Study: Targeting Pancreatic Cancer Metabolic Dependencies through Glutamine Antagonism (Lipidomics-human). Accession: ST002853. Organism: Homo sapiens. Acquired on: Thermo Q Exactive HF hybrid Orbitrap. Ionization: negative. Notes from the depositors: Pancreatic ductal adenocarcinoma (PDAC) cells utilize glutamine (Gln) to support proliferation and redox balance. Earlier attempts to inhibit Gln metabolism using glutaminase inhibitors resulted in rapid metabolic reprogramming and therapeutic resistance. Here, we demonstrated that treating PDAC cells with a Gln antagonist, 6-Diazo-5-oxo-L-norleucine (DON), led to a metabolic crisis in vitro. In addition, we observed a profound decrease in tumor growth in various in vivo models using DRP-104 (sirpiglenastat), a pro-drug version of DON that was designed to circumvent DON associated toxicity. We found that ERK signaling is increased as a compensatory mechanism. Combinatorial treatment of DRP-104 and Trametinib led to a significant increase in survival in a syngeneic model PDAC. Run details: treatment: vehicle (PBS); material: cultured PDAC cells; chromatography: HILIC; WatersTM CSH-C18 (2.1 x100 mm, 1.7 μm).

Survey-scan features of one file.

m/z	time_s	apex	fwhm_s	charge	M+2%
211.0574	590	2.0e4	10	-	-
84.0442	590	2.0e4	16	-	-
77.7664	591	2.2e4	12	-	-
367.1039	592	2.0e4	9	-	-
125.8985	594	8.7e4	8	-	-
94.9958	594	8.5e4	57	-	-
96.9759	594	8.0e4	22	-	-
71.0126	594	7.1e4	12	-	-
114.9365	594	6.3e4	10	-	-
164.0376	595	1.2e5	8	-	-
106.0398	595	9.4e4	8	-	-
179.0549	595	5.1e4	28	-	-
210.9316	595	2.4e4	12	-	-
195.8545	597	8.9e4	10	-	-
383.1128	597	2.9e4	19	-	-
140.9639	597	2.8e4	35	-	-
98.9226	597	2.0e4	24	-	-
77.7430	597	1.9e4	28	-	-
125.8987	598	9.1e4	12	-	-
148.9604	598	6.3e4	30	-	-
222.9139	598	4.7e4	27	-	-
121.5132	598	4.2e4	8	-	-
121.4690	598	3.9e4	8	-	-
77.7662	598	3.4e4	5	-	-
77.7427	598	3.2e4	5	-	-
94.9913	598	3.0e4	38	-	-
256.8895	598	2.8e4	24	-	-
190.9181	598	2.7e4	12	-	-
121.4483	598	2.6e4	15	-	-
77.7321	598	2.6e4	5	-	-
180.9566	598	2.5e4	19	-	-
188.9532	598	2.5e4	12	-	-
230.8430	598	2.0e4	8	-	-
96.9687	598	2.0e4	8	-	-
134.9588	598	1.9e4	28	-	-
129.0179	599	1.1e5	18	-	-
195.8540	599	8.0e4	12	-	-
121.4701	599	6.6e4	6	-	-
164.9378	599	3.5e4	26	-	-
127.8957	599	3.2e4	10	-	-
